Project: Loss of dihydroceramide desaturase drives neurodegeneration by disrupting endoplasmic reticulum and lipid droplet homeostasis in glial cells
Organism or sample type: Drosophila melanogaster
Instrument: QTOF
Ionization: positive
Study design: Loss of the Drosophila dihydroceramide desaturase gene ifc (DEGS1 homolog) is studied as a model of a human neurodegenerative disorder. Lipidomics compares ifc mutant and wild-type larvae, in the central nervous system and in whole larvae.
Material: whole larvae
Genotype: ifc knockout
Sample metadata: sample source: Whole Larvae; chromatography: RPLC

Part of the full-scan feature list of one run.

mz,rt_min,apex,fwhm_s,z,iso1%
1598.053,10.42,2.7e3,7,-,-
1600.556,10.42,2.3e3,6,-,-
1279.847,10.42,4.2e3,7,-,-
1279.045,10.42,4.0e3,9,-,-
1283.442,10.42,2.0e3,6,-,-
1283.843,10.43,2.2e3,8,-,-
1284.244,10.43,2.0e3,7,-,-
1598.303,10.44,8.8e3,8,2,279
1279.246,10.44,5.9e3,6,1,29
510.356,10.44,2.7e3,6,-,-
1283.644,10.44,2.3e3,8,1,39
1279.447,10.45,5.9e3,7,1,20
1280.047,10.45,2.5e3,7,-,-
1602.558,10.45,2.1e3,8,2,204
1278.845,10.46,2.1e3,8,-,-
1610.296,10.47,1.4e3,8,-,-
242.917,10.50,3.9e3,184,-,-
439.213,10.61,1.4e3,19,-,-
266.244,10.62,2.0e3,8,-,-
577.448,10.62,1.5e3,15,-,-
227.206,10.62,1.7e3,16,-,-
681.495,10.67,1.5e3,18,1,36
359.316,10.70,1.4e3,6,-,-
1084.944,10.77,3.3e3,7,3,162
317.241,10.77,2.9e3,142,-,-
310.311,10.77,2.2e3,8,-,-
659.483,10.78,1.8e3,14,2,85
622.444,10.81,5.4e3,8,1,41
468.441,10.85,3.7e3,7,1,37
637.971,10.85,1.5e3,6,-,-
615.457,10.93,1.7e3,12,2,70
606.469,10.98,1.8e3,26,2,75
647.569,11.00,1.6e3,69,-,-
202.925,11.01,1.5e3,51,-,-
320.256,11.02,2.9e3,11,-,-
296.258,11.03,4.0e3,10,1,30
812.715,11.03,3.6e3,8,-,-
826.730,11.04,3.0e3,8,1,56
593.443,11.04,1.6e3,23,-,-
220.935,11.05,7.1e3,441,-,-
403.233,11.05,4.8e3,8,1,26
625.588,11.05,3.1e3,12,-,-
770.650,11.05,2.6e3,8,-,-
444.274,11.05,1.6e3,8,-,-
580.237,11.05,1.3e3,8,-,-
382.301,11.06,8.8e3,7,-,-
511.255,11.06,3.6e3,7,-,-
427.291,11.06,3.5e3,8,1,38
798.698,11.06,1.7e3,8,-,-
280.264,11.06,3.0e3,11,1,29
449.281,11.06,1.7e3,7,1,41
769.573,11.06,1.4e3,6,1,66
785.597,11.06,1.4e3,5,1,77
95.086,11.06,1.3e3,8,-,-
768.650,11.06,1.3e3,8,-,-
783.663,11.07,6.6e3,8,1,50
397.272,11.07,5.5e3,11,1,33
341.305,11.07,5.1e3,6,1,36
391.284,11.07,4.6e3,9,1,33
579.236,11.07,3.4e3,9,-,-
801.576,11.07,2.2e3,5,1,50
267.269,11.08,3.8e3,6,1,25
601.225,11.08,3.5e3,10,1,34
557.250,11.08,2.2e3,7,1,39
573.226,11.08,2.1e3,9,1,28
813.718,11.08,1.9e3,8,-,-
383.305,11.08,1.5e3,8,-,-
663.194,11.08,1.4e3,10,1,37
953.516,11.08,1.3e3,6,1,43
170.118,11.08,1.3e3,8,-,-
769.648,11.09,5.5e3,8,-,-
443.268,11.09,4.5e3,8,-,-
762.569,11.09,2.3e3,6,-,-
149.024,11.09,1.9e3,10,-,-
595.208,11.10,2.0e3,10,-,-
490.338,11.10,1.7e3,25,1,38
782.666,11.10,1.4e3,7,-,-
626.591,11.11,1.4e3,11,-,-
571.432,11.12,1.7e3,19,2,75
504.353,11.13,2.3e3,40,-,-
318.242,11.14,2.3e3,18,-,-
425.214,11.17,3.3e3,150,-,-
549.417,11.23,1.5e3,15,-,-
336.326,11.25,2.5e3,8,-,-
593.944,11.25,1.3e3,44,-,-
214.919,11.29,1.7e3,38,-,-
580.397,11.30,1.8e3,6,-,-
648.460,11.31,8.1e3,8,1,37
527.406,11.32,1.3e3,8,2,67
371.101,11.34,1.7e3,6,-,-
655.205,11.35,2.3e3,5,1,48
1089.890,11.35,1.6e3,11,2,66
649.124,11.36,1.5e3,5,1,61
240.229,11.36,1.4e3,17,-,-
635.490,11.38,2.3e3,24,-,-
85.910,11.38,2.2e3,28,-,-
456.830,11.40,1.3e3,48,-,-
701.618,11.40,2.7e3,6,1,41
635.991,11.40,1.9e3,15,-,-
369.428,11.40,1.6e3,59,-,-
